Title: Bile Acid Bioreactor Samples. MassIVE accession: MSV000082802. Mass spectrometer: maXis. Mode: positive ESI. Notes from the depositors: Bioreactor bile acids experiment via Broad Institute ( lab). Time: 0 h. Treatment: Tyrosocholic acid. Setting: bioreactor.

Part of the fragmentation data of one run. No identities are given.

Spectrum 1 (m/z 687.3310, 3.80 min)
mz: 183.1471 212.1032 217.0826 229.1548 230.1579 288.1194 343.2000 440.2502 441.2497 534.2226
Intensity: 8 17 15 100 12 10 5 27 5 4

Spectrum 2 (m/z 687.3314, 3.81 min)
mz: 212.1021 217.0816 229.1542 230.1566 288.1177 343.1955 440.2502 441.2523 619.2712 647.3028
Intensity: 16 14 100 12 10 6 36 9 5 5

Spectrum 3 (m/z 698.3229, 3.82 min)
mz: 116.0694 217.0818 229.1543 230.1554 244.1273 288.1172 440.2473 441.2482 462.2357 698.3177
Intensity: 10 24 100 13 9 30 15 7 7 8

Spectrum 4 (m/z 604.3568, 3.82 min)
mz: 171.1477 183.1479 199.1460 229.1550 230.1132 245.1137 246.1137 472.2914 583.3253 584.3250
Intensity: 16 11 18 30 24 100 10 11 31 13

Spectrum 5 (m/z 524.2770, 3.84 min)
mz: 126.0572 171.1486 172.1552 199.1435 218.1385 229.1542 245.1188 425.2152 425.7099 426.2080
Intensity: 13 100 6 32 6 11 17 25 13 10

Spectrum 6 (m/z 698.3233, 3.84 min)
mz: 212.1019 217.0822 229.1552 230.1138 230.1552 244.1265 288.1136 428.2136 440.2487 441.2472
Intensity: 7 24 100 15 20 7 16 7 27 10

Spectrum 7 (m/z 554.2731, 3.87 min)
mz: 116.0695 136.0766 213.0855 230.1135 231.1178 235.1459 263.1388 337.2207 338.2249 365.2202
Intensity: 14 18 11 100 30 26 12 23 9 25

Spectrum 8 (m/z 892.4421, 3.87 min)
mz: 215.1359 229.1514 341.1870 428.2151 429.2128 441.2379 575.2832 684.3533 685.3454 698.3915
Intensity: 10 8 10 100 16 8 10 21 8 9

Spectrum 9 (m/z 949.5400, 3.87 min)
mz: 213.1237 214.1261 230.1159 244.1264 274.0955 312.1906 332.1413 653.3630 946.5276 947.5242
Intensity: 100 16 5 6 5 10 7 18 6 8

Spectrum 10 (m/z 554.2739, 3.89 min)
mz: 116.0696 136.0746 213.0872 217.1322 230.1134 231.1109 245.1229 252.1329 337.2244 365.2168
Intensity: 14 20 10 15 100 26 10 13 25 18

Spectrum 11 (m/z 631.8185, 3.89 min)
mz: 147.0778 213.1249 229.1556 230.1140 231.1177 337.2220 365.2185 401.2077 402.2019 629.3558
Intensity: 5 25 22 100 13 8 19 6 7 5

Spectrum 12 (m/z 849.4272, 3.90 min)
mz: 216.1356 230.1102 244.1364 332.1516 341.1805 342.1880 360.1988 428.2270 527.2847 602.2682
Intensity: 6 6 8 5 100 12 10 7 6 6

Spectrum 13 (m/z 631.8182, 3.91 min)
mz: 183.1491 213.1240 229.1534 230.1136 231.1135 252.1349 337.2256 365.2164 373.2208 609.3438
Intensity: 12 27 38 100 18 10 11 11 10 10

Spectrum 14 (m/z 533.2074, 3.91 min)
mz: 130.0529 146.0264 211.1518 229.0607 229.1526 230.0607 230.1514 277.0663 279.0656 284.1209
Intensity: 7 44 7 12 100 7 9 15 9 7

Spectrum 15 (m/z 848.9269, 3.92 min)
mz: 147.0770 214.1286 230.1140 244.1334 341.1832 453.2458 488.2492 528.2779 695.7792 731.4334
Intensity: 8 9 16 11 100 9 11 9 8 9

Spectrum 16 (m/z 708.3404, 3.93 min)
mz: 186.1250 229.1547 230.1123 230.1632 244.1288 259.0912 331.1350 428.2095 440.2442 441.2604
Intensity: 20 100 41 10 31 12 11 21 33 12

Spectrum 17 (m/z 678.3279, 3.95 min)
mz: 212.1027 213.1214 214.1230 215.1407 229.1548 230.1150 230.1585 244.1295 440.2485 647.3073
Intensity: 22 72 20 14 100 29 20 19 17 14

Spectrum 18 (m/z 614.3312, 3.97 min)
mz: 120.0822 213.1357 229.1492 230.1142 244.1269 259.1541 287.1495 288.1555 388.1886 612.3549
Intensity: 15 12 22 23 12 15 100 29 16 23

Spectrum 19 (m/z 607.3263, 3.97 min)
mz: 185.1669 186.1245 200.1364 213.0882 213.1215 229.1564 230.1140 245.1306 365.2166 594.3333
Intensity: 11 11 21 11 9 16 100 8 23 10

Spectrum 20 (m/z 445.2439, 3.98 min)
mz: 136.0756 155.0833 217.1326 229.1563 235.1449 245.1302 286.1752 383.2255 399.2050 400.2016
Intensity: 94 17 39 100 32 23 34 26 26 12

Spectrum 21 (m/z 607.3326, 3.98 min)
mz: 116.0716 215.1400 217.1286 229.1535 230.1145 231.1164 245.1294 337.2243 365.2161 594.3373
Intensity: 14 14 18 20 100 13 11 11 12 11

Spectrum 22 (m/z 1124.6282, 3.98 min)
mz: 344.1874 472.2412 583.3210 653.3922 781.4552 782.4661 926.5001 927.4983 928.4980 1124.6370
Intensity: 5 10 10 7 27 13 39 21 8 100

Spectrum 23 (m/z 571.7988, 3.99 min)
mz: 171.1482 199.1080 199.1445 227.1035 229.1533 230.1137 344.1822 426.2175 474.7441 475.2470
Intensity: 100 19 69 43 16 64 78 16 87 46

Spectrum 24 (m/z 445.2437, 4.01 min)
mz: 136.0755 155.0811 217.1332 229.1537 230.1574 235.1442 245.1286 286.1760 383.2303 399.2020
Intensity: 93 32 36 100 14 50 34 31 41 28

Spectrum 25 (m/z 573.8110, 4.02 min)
mz: 171.1495 195.1113 199.1441 227.1007 230.1141 344.1823 426.2167 474.7439 475.2452 475.7482
Intensity: 96 13 83 16 15 31 21 100 57 19

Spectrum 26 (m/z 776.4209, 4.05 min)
mz: 215.1377 230.1151 245.1139 246.1121 326.2139 583.3225 584.3334 626.3509 725.4153 726.4152
Intensity: 8 15 100 15 9 26 8 8 19 13

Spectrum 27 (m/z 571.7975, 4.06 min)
mz: 171.1496 199.1081 199.1441 215.1416 229.1197 229.1530 230.1134 344.1816 365.2184 474.7377
Intensity: 83 17 100 17 17 43 74 36 14 50

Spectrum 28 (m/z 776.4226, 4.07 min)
mz: 230.1148 245.1144 246.1169 395.2656 583.3243 584.3458 626.3500 707.4067 725.4211 726.4220
Intensity: 15 100 13 6 15 6 7 12 41 18

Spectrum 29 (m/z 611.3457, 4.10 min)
mz: 201.1261 229.1501 245.1136 246.1150 296.1994 297.2002 395.2608 455.2552 486.2645 583.3218
Intensity: 8 5 100 12 13 5 7 5 5 12

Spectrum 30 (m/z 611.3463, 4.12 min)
mz: 120.0801 197.1259 201.1228 245.1132 246.1176 296.1964 342.1785 473.2980 583.3199 584.3271
Intensity: 6 13 8 100 13 11 10 6 18 9
